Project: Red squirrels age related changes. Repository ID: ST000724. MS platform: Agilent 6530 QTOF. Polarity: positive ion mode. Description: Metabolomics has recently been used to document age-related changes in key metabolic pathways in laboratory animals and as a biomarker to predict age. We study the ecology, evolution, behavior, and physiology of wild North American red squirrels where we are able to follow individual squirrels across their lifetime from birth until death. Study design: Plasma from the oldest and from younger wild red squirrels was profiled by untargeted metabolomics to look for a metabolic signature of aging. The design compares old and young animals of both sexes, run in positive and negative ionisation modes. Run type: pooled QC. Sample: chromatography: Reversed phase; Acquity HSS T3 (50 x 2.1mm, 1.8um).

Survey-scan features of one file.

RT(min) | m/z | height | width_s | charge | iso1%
0.35 | 158.965 | 3.5e3 | 11 | - | -
0.50 | 184.985 | 5.3e3 | 3 | - | -
0.50 | 143.000 | 3.3e3 | 3 | - | -
0.50 | 128.019 | 8.8e3 | 3 | - | -
0.50 | 114.988 | 8.1e3 | 3 | - | -
0.50 | 141.005 | 6.8e3 | 3 | - | -
0.50 | 143.960 | 5.8e3 | 3 | - | -
0.50 | 99.978 | 3.6e3 | 4 | - | -
0.50 | 160.993 | 2.6e3 | 4 | - | -
0.51 | 167.013 | 8.5e3 | 4 | - | -
0.51 | 225.988 | 7.9e3 | 3 | - | -
0.51 | 224.991 | 7.9e3 | 3 | - | -
0.51 | 68.983 | 7.1e3 | 3 | - | -
0.51 | 142.033 | 6.2e3 | 3 | - | -
0.51 | 66.020 | 6.0e3 | 3 | - | -
0.51 | 143.031 | 3.0e3 | 4 | - | -
0.51 | 156.014 | 2.9e3 | 3 | - | -
0.51 | 129.980 | 2.7e3 | 3 | - | -
0.52 | 116.072 | 9.8e3 | 3 | - | -
0.52 | 130.086 | 9.2e3 | 3 | - | -
0.52 | 198.940 | 6.8e3 | 3 | - | -
0.52 | 239.967 | 6.7e3 | 3 | 1 | 24
0.52 | 115.087 | 5.4e3 | 3 | - | -
0.52 | 214.917 | 2.6e3 | 3 | - | -
0.53 | 203.223 | 1.0e4 | 4 | 1 | 14
0.54 | 288.922 | 1.0e4 | 3 | - | -
0.54 | 204.957 | 1.0e4 | 3 | - | -
0.54 | 340.933 | 1.0e4 | 3 | - | -
0.54 | 64.016 | 8.5e3 | 2 | - | -
0.54 | 169.095 | 5.7e3 | 3 | - | -
0.54 | 220.934 | 5.1e3 | 2 | - | -
0.54 | 152.948 | 4.6e3 | 2 | - | -
0.55 | 476.908 | 8.9e3 | 2 | 1 | 20
0.55 | 748.859 | 8.5e3 | 2 | - | -
0.55 | 544.895 | 8.2e3 | 2 | - | -
0.55 | 680.870 | 8.1e3 | 2 | - | -
0.55 | 816.845 | 7.8e3 | 2 | - | -
0.55 | 884.832 | 6.9e3 | 3 | - | -
0.55 | 424.896 | 6.6e3 | 3 | - | -
0.55 | 952.821 | 5.7e3 | 3 | - | -
0.55 | 177.061 | 5.5e3 | 4 | - | -
0.55 | 155.079 | 4.3e3 | 3 | - | -
0.55 | 492.885 | 4.2e3 | 3 | - | -
0.55 | 356.909 | 3.7e3 | 2 | - | -
0.55 | 764.836 | 3.6e3 | 2 | - | -
0.55 | 560.872 | 3.6e3 | 2 | - | -
0.55 | 794.854 | 2.6e3 | 2 | - | -
0.55 | 463.027 | 2.5e3 | 3 | - | -
0.55 | 446.888 | 1.3e4 | 2 | - | -
0.55 | 378.901 | 1.1e4 | 3 | - | -
0.55 | 327.052 | 7.8e3 | 3 | - | -
0.55 | 582.865 | 6.5e3 | 2 | - | -
0.55 | 174.938 | 6.2e3 | 3 | - | -
0.55 | 313.036 | 4.8e3 | 3 | - | -
0.55 | 432.921 | 3.0e3 | 2 | - | -
0.55 | 259.065 | 2.7e3 | 3 | - | -
0.56 | 106.951 | 6.4e3 | 3 | - | -
0.56 | 310.913 | 5.0e3 | 3 | - | -
0.56 | 244.925 | 3.2e3 | 2 | - | -
0.56 | 704.869 | 3.1e3 | 2 | - | -
0.57 | 422.883 | 9.3e3 | 4 | - | -
0.57 | 284.911 | 6.6e3 | 2 | - | -
0.57 | 762.818 | 6.3e3 | 2 | - | -
0.58 | 402.825 | 1.0e4 | 3 | - | -
0.58 | 342.869 | 1.0e4 | 2 | - | -
0.58 | 400.828 | 9.9e3 | 3 | - | -
0.58 | 274.881 | 7.3e3 | 3 | - | -
0.58 | 468.814 | 7.0e3 | 2 | - | -
0.58 | 344.867 | 6.6e3 | 2 | - | -
0.58 | 596.757 | 5.9e3 | 2 | - | -
0.58 | 538.799 | 5.8e3 | 2 | - | -
0.58 | 470.811 | 5.6e3 | 2 | - | -
0.58 | 148.935 | 5.6e3 | 3 | - | -
0.58 | 234.895 | 5.4e3 | 2 | - | -
0.58 | 526.771 | 4.7e3 | 2 | - | -
0.58 | 598.755 | 2.7e3 | 2 | - | -
0.58 | 255.979 | 2.5e3 | 2 | - | -
0.59 | 200.041 | 5.2e3 | 2 | - | -
0.59 | 528.771 | 5.1e3 | 2 | - | -
0.59 | 334.838 | 5.0e3 | 3 | - | -
0.59 | 210.889 | 3.3e3 | 3 | - | -
0.59 | 404.821 | 3.1e3 | 2 | - | -
0.60 | 197.101 | 1.1e4 | 2 | - | -
0.60 | 264.852 | 9.9e3 | 2 | - | -
0.60 | 266.850 | 9.4e3 | 2 | - | -
0.60 | 392.796 | 8.6e3 | 2 | - | -
0.60 | 450.754 | 6.5e3 | 2 | - | -
0.60 | 390.798 | 6.4e3 | 2 | - | -
0.60 | 518.740 | 4.9e3 | 2 | - | -
0.60 | 332.840 | 4.8e3 | 2 | - | -
0.60 | 576.700 | 4.5e3 | 2 | - | -
0.60 | 508.712 | 4.3e3 | 2 | - | -
0.60 | 189.161 | 4.1e3 | 3 | - | -
0.60 | 452.752 | 3.9e3 | 2 | - | -
0.60 | 394.793 | 3.8e3 | 2 | - | -
0.60 | 568.669 | 3.2e3 | 2 | - | -
0.60 | 520.740 | 3.1e3 | 2 | - | -
0.60 | 268.847 | 2.9e3 | 2 | - | -
0.60 | 382.767 | 7.4e3 | 2 | - | -
0.60 | 324.808 | 6.0e3 | 2 | - | -
